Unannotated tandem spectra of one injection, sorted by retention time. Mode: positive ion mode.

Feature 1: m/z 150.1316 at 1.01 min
mz,intensity
135.105,100
134.095,46
120.083,24
136.108,17
107.069,9
122.099,8
104.015,8
116.932,7

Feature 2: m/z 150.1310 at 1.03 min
mz,intensity
135.105,100
134.097,41
120.081,33
150.129,14
136.107,13
121.083,10
95.076,10
132.085,9
136.993,9
116.933,8
94.066,8
105.058,8
148.113,7
121.943,7
93.066,6
120.160,2

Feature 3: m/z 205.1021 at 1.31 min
mz,intensity
118.064,100
143.073,38
132.084,34
115.057,28
144.080,21
147.069,20
105.075,18
98.986,18
159.093,17
149.035,17
194.107,17
130.062,16
132.026,16
130.085,16
137.968,16
139.038,16
183.984,16
91.056,15
133.068,15
178.907,15
117.060,14
119.092,14
146.967,14
131.074,14
120.951,14
156.070,13
118.966,13
170.065,13
126.962,12
102.970,12
116.063,12
140.045,12
190.075,12
164.974,11
140.960,11
120.027,11

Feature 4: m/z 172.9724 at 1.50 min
mz,intensity
156.962,100
134.944,83
124.976,68
138.950,54
152.950,48
142.984,38
154.933,22
115.970,21
117.933,20
110.011,20
116.935,19
143.985,19
153.948,19
170.968,19
165.120,18
127.005,18
117.963,17
113.938,17
152.977,16
127.940,16
135.001,15
133.978,15
157.967,15
97.971,14
118.937,14
151.938,14
106.964,14
167.015,14
155.089,13
116.996,11
155.133,10
133.951,9
135.096,7

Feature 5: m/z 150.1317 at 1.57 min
mz,intensity
134.096,100
135.104,88
150.130,36
120.081,31
106.063,21
136.105,16
122.096,14
107.072,12
104.910,11
92.903,10
133.078,9
107.088,9
148.108,8
121.085,7
146.083,5
135.143,3

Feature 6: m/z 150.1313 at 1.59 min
mz,intensity
135.106,100
134.096,59
106.064,25
116.932,25
150.128,24
120.081,23
121.085,19
136.108,15
148.116,14
94.081,14
133.979,11
124.925,11
134.939,10
107.088,9
135.075,6

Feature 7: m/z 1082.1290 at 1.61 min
mz,intensity
144.080,100
161.108,62
162.108,27
145.087,14
157.046,14
157.085,13
557.743,12
1022.933,12
749.272,11
307.255,10
848.638,10
921.998,8
943.975,6
161.193,4

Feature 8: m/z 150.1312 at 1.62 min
mz,intensity
134.096,100
135.104,93
150.130,27
107.069,15
106.065,14
148.108,12
120.081,12
136.108,9
115.052,8
108.078,7
122.097,6

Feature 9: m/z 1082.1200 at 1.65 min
mz,intensity
161.105,100
144.081,83
157.081,20
156.064,15
157.043,13
158.055,13
145.077,12
162.114,11
945.969,11
922.012,9
1006.658,9
924.026,8
955.572,7
113.016,5

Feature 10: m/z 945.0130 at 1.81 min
mz,intensity
644.110,100
214.115,92
887.765,87
759.115,79
821.688,77
574.285,64
923.748,60
935.550,40
938.206,38

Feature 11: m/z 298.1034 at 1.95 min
mz,intensity
136.060,100
103.079,23
260.920,21
221.928,19
97.063,17
102.944,16
243.899,16
229.890,16
165.978,16
237.870,15
226.011,15
149.906,15
155.948,15
245.927,15
253.075,15
236.840,14
254.902,14
255.875,14
216.896,14
136.900,13
216.952,13
152.053,13
170.966,13
137.065,12
182.938,12
202.957,12
287.798,12
263.905,12
212.917,11
190.899,11
288.916,11
230.930,10
228.884,10
238.903,10
248.932,10
137.032,5

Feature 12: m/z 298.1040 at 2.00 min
mz,intensity
136.063,100
278.910,23
147.008,19
121.102,18
184.992,18
228.941,18
199.940,18
248.938,18
119.037,17
260.943,16
174.878,15
185.930,15
238.924,15
254.905,15
153.056,15
242.943,14
194.859,14
290.905,13
137.065,13
171.925,13
247.083,12
266.999,12
101.951,11
255.917,11
255.099,11
260.882,11
272.887,10
121.956,9
236.904,9
138.169,8
113.888,6

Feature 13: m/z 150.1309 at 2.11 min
mz,intensity
135.103,100
134.096,34
120.083,23
136.109,17
104.047,9
93.068,7
134.945,7
150.127,7
110.975,6
106.065,6
107.088,6
104.008,6
110.030,5
148.113,4
105.960,3

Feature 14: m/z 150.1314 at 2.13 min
mz,intensity
135.105,100
134.098,19
136.111,15
120.080,15
150.131,13
105.052,8
93.069,8
119.072,6
134.941,6
80.996,6
124.013,6
118.062,5
122.099,5
134.126,5
135.135,4
132.074,3
135.991,3

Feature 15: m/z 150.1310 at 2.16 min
mz,intensity
135.105,100
134.097,43
136.108,28
133.981,13
116.936,12
150.129,12
106.060,11
120.082,9
77.931,8
103.053,7

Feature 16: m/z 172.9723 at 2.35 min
mz,intensity
138.950,100
156.964,89
152.952,42
97.957,25
116.932,23
142.986,19
155.963,18
134.944,16
137.037,16
163.958,16
144.976,14
113.938,14
115.973,13
124.972,13
136.939,12
141.987,12
137.935,12
130.967,11
154.945,11
128.986,11
90.904,10
127.025,9
159.190,9
133.965,7
126.161,6
155.057,5
115.989,4

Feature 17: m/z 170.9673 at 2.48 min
mz,intensity
116.932,100
152.955,50
134.941,45
136.951,23
141.935,22
106.967,22
115.970,19
170.970,18
142.987,17
89.941,16
133.979,16
118.931,15
110.975,15
154.906,14
157.960,10
154.178,5

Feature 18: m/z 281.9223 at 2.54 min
mz,intensity
136.063,100
179.101,17
170.953,15
205.936,15
200.923,15
245.897,14
91.052,14
111.080,14
267.906,14
209.884,14
261.921,13
263.902,13
119.033,13
269.923,13
213.920,12
216.978,12
143.993,12
207.876,12
237.922,12
254.937,12
194.918,12
204.860,12
198.905,11
176.900,11
206.865,11
183.913,11
191.937,11
232.957,11
136.993,10
234.936,10
150.992,10
229.882,10
248.100,10
237.882,10
174.907,10
242.952,9

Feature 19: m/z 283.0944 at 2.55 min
mz,intensity
136.062,100
137.067,22
227.883,22
263.903,18
234.942,15
192.972,13
230.926,13
264.906,13
239.213,12
131.003,12
121.099,12
186.897,12
124.077,11
240.884,11
242.927,11
154.121,11
219.206,11
280.938,10
207.057,10
265.910,10
167.973,10
137.130,10
141.024,10
183.118,10
177.080,9
223.017,9
208.945,9
208.980,9
254.899,9
250.964,8
140.964,8
240.758,8
270.908,8
129.973,8
280.901,8
226.901,8

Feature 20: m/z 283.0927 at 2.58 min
mz,intensity
136.062,100
137.066,15
119.038,11
148.994,9
247.931,9
212.911,9
230.954,8
110.978,8
163.149,8
207.945,8
245.899,8
182.000,8
269.874,8
227.876,7
139.109,7
170.947,7
149.135,7
237.922,7
144.962,7
167.159,7
234.896,7
138.076,6
216.890,6
264.915,6
182.973,6
200.948,6
244.241,6
248.891,6
151.112,6
185.930,6
189.170,6
248.948,6
260.936,6
280.924,6
101.959,6
243.294,5

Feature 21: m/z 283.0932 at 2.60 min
mz,intensity
136.064,100
245.903,13
137.066,12
264.899,11
111.116,9
136.088,9
224.944,9
239.016,8
262.949,8
187.867,8
267.129,8
185.943,7
240.943,7
255.121,7
119.038,7
253.009,7
230.914,7
216.082,7
224.115,7
237.110,6
263.900,6
191.146,6
120.080,6
163.149,6
174.897,6
204.900,6
141.928,6
218.188,6
252.917,6
113.958,5
254.916,5
227.966,5
111.080,5
235.940,5
212.145,5
226.946,5

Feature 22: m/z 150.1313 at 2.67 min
mz,intensity
135.105,100
134.097,56
120.082,14
134.940,13
138.099,10
107.077,8
147.970,7
116.932,6
142.985,6
105.034,6
115.059,6
136.107,6
93.061,6
137.105,6
108.070,5
131.976,5

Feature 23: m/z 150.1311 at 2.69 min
mz,intensity
135.105,100
134.096,72
120.080,32
121.087,25
136.109,11
118.066,10
105.056,10
117.070,10
148.117,10
137.980,9
108.082,8
107.073,7
150.128,6
94.062,6
137.174,3
148.196,3

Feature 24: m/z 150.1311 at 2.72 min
mz,intensity
135.104,100
134.098,75
106.066,16
136.107,13
116.932,12
150.130,11
120.082,11
105.032,11
119.071,10
94.067,9
93.059,9
132.081,9
133.087,8
118.060,8
121.081,7
107.083,7
91.050,7
117.068,7
134.946,6
122.099,6

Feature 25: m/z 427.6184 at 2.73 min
mz,intensity
136.062,100
332.084,30
290.118,28
216.089,24
192.074,22
112.050,20
412.059,18
330.095,18
379.727,16
388.883,16
354.915,16
425.330,14
370.880,14
227.072,14
303.184,14
336.150,14
161.059,13
218.088,13
137.067,13
217.098,13
386.900,13
409.228,13
278.003,12
389.857,12
367.102,12
113.053,11
153.085,11
156.079,11
222.225,11
295.016,11
221.090,11
267.122,11
377.852,11
425.178,11
195.107,10
363.921,10

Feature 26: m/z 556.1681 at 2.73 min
mz,intensity
136.062,100
119.034,17
408.765,15
404.780,14
137.063,13
211.062,13
216.099,12
129.056,11
436.821,11
498.298,11
152.058,11
124.084,10
225.085,10
127.050,10
398.291,10
350.721,9
135.944,8
207.082,8
416.958,8
442.303,8
525.027,8
226.167,8
228.902,8
138.146,8
445.898,8
425.080,7
481.997,7
518.925,7
284.122,7
332.072,7
453.994,7
496.878,7
383.872,7
482.054,7
404.856,6
502.042,6

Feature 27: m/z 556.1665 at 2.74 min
mz,intensity
136.062,100
137.067,14
441.007,12
127.052,12
493.300,9
207.076,9
401.025,9
225.086,9
347.089,9
147.033,8
263.899,8
107.963,8
119.039,8
458.500,8
512.850,8
297.036,8
200.982,7
412.847,7
255.061,7
183.148,7
216.091,7
551.902,7
186.084,7
510.936,7
129.104,7
138.087,6
376.156,6
484.802,6
427.903,6
443.007,6
285.136,5
544.767,5
418.056,5
133.970,5
462.339,5
539.157,4

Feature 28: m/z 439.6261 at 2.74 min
mz,intensity
136.062,100
216.089,14
217.093,11
364.988,11
412.180,11
400.993,11
115.086,10
152.058,10
332.082,10
176.130,10
137.065,9
161.059,9
181.096,9
410.703,9
327.083,9
377.075,9
297.074,9
296.074,8
324.400,8
257.201,8
385.875,8
416.852,8
416.933,8
112.054,8
290.847,8
313.196,8
383.256,8
155.119,7
327.990,7
345.193,7
127.052,7
354.057,7
226.157,7
305.082,7
418.866,7
351.165,6

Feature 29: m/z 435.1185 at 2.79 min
mz,intensity
136.062,100
112.052,40
216.086,36
161.062,28
127.048,28
288.038,19
234.098,14
348.214,14
425.071,14
161.099,13
176.070,13
137.040,13
374.891,13
433.215,13
263.948,12
137.068,12
167.070,12
250.133,12
322.875,12
168.121,11
322.121,11
412.044,11
299.130,11
426.226,11
391.222,11
321.125,11
197.114,10
433.252,10
331.223,10
233.091,9
175.124,9
329.702,9
305.055,9
386.083,9
390.203,9
214.060,8

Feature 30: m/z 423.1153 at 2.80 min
mz,intensity
136.063,100
219.192,19
382.930,19
282.910,18
389.107,17
242.159,17
315.911,17
419.221,17
394.698,16
313.144,16
135.004,16
400.846,16
405.770,16
211.074,15
295.092,15
147.076,15
190.070,15
344.917,15
299.347,14
259.075,13
313.884,13
326.184,13
326.907,13
374.853,13
112.050,13
129.100,13
127.054,13
226.086,12
207.120,12
263.137,12
305.055,12
407.897,12
375.215,11
144.064,11
342.364,11
140.083,11

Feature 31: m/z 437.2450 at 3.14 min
mz,intensity
120.082,100
259.149,87
313.986,87
295.920,85
201.022,77
329.878,74
303.198,73
310.936,73
97.979,71
281.125,71
201.126,66
195.046,65
366.923,65
398.872,65
129.102,64
154.104,64
416.231,63
286.914,62
314.109,62
235.070,61
192.111,60
152.073,59
199.116,59
357.229,59
378.170,58
130.103,57
378.197,57
352.166,54
362.169,54
110.070,53
314.893,53
112.087,52
329.177,52
336.209,52
111.093,51
167.085,51

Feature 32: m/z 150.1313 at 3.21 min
mz,intensity
135.105,100
134.097,79
120.081,24
136.110,17
135.130,10
111.059,10
130.908,9
92.057,9
121.092,7
106.065,7
115.052,7
107.070,7
134.948,7
122.099,6
138.041,5
94.060,5
120.941,5
118.064,3
136.035,3
138.143,3

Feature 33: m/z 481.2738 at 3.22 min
mz,intensity
118.067,100
379.227,95
176.117,86
303.933,85
452.289,84
383.326,78
134.087,77
237.104,77
402.429,77
331.224,74
397.914,74
388.816,72
308.156,70
281.148,69
170.054,66
271.961,66
242.993,61
245.079,61
309.187,61
277.098,59
318.193,59
349.146,59
421.910,59
251.132,57
421.289,57
120.078,55
422.217,53
135.092,51
240.141,51
345.160,51
183.151,50
380.192,49
449.072,49
249.130,46
295.140,46
326.202,46

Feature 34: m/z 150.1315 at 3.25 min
mz,intensity
135.104,100
134.096,59
150.129,25
120.079,18
136.107,16
122.099,8
106.060,7
119.076,7
107.076,6
108.081,6
134.940,6
104.013,6
121.085,5
91.025,5
137.009,4

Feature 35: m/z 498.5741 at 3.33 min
mz,intensity
169.100,100
336.077,100
452.499,93
496.191,89
404.152,88
292.918,85
371.205,85
402.178,85
174.116,84
268.154,84
424.477,84
277.161,83
289.058,83
382.170,80
400.117,80
460.211,80
289.131,79
168.973,77
211.139,77
393.927,77
404.487,77
337.165,76
398.740,76
282.970,75
453.456,72
265.103,71
258.924,69
351.191,69
395.469,69
400.937,69
253.094,67
258.121,67
489.493,67
405.834,65
143.121,64
258.185,64

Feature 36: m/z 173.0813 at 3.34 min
mz,intensity
138.953,100
133.986,62
106.966,56
124.976,54
142.987,54
157.091,51
157.965,51
171.026,50
122.029,47
103.956,46
153.022,46
110.917,45
98.977,42
134.944,41
156.967,40
120.923,38
133.931,37
130.958,33
133.971,32
139.969,31
108.004,31
90.910,30
155.000,17
152.955,16

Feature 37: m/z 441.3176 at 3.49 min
mz,intensity
185.166,100
213.160,77
116.071,67
186.167,23
229.156,20
199.181,15
382.924,10
319.003,8
339.911,7
324.916,7
307.210,6
420.766,6
214.160,6
407.190,6
291.113,6
366.911,6
230.160,6
104.061,6
395.160,6
281.138,6
201.135,5
117.071,5
353.230,5
301.927,5
309.898,5
435.308,5
297.112,5
119.087,5
232.083,5
227.173,5
110.072,5
127.059,5
333.903,5
338.259,5
200.182,5
263.065,5

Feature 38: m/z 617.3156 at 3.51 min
mz,intensity
159.093,100
160.100,98
529.771,83
406.141,75
609.277,65
507.851,56
370.227,55
541.854,53
558.697,53
610.370,53
340.693,51
323.139,50
349.172,50
615.257,50
338.881,49
468.513,48
490.187,48
587.282,47
614.337,46
615.420,46
543.781,45
610.270,45
508.257,44
133.059,43
543.268,43
608.298,42
499.218,41
499.281,41
407.133,40
460.796,40
489.189,40
442.199,39
536.526,39
317.189,38
577.217,38
518.436,37

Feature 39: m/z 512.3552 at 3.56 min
mz,intensity
171.113,100
284.197,53
143.119,30
116.071,26
229.156,23
285.201,13
239.177,13
172.116,11
227.176,11
199.182,9
354.235,7
112.113,7
346.045,7
144.101,7
377.126,7
213.162,7
243.108,7
134.104,7
298.064,6
415.842,6
365.400,6
293.931,6
211.180,6
353.141,6
110.070,6
185.128,6
285.914,6
330.978,6
383.113,6
189.045,6
195.129,5
233.918,5
240.126,5
168.100,5
271.162,5
309.251,5

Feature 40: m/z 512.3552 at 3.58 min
mz,intensity
171.114,100
143.119,32
284.198,27
239.175,24
285.202,20
229.157,14
172.116,13
199.181,12
116.072,12
414.961,10
145.065,9
372.740,9
369.285,9
473.688,9
440.185,9
213.123,8
301.060,8
424.477,8
374.918,8
384.770,8
239.091,8
397.284,8
181.045,8
284.875,8
411.252,8
431.311,7
455.489,7
298.222,7
167.077,7
394.872,7
129.099,7
200.185,7
420.926,7
227.178,7
266.193,7
213.159,7

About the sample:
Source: Acropora yongei
Instrument: maXis
Sample: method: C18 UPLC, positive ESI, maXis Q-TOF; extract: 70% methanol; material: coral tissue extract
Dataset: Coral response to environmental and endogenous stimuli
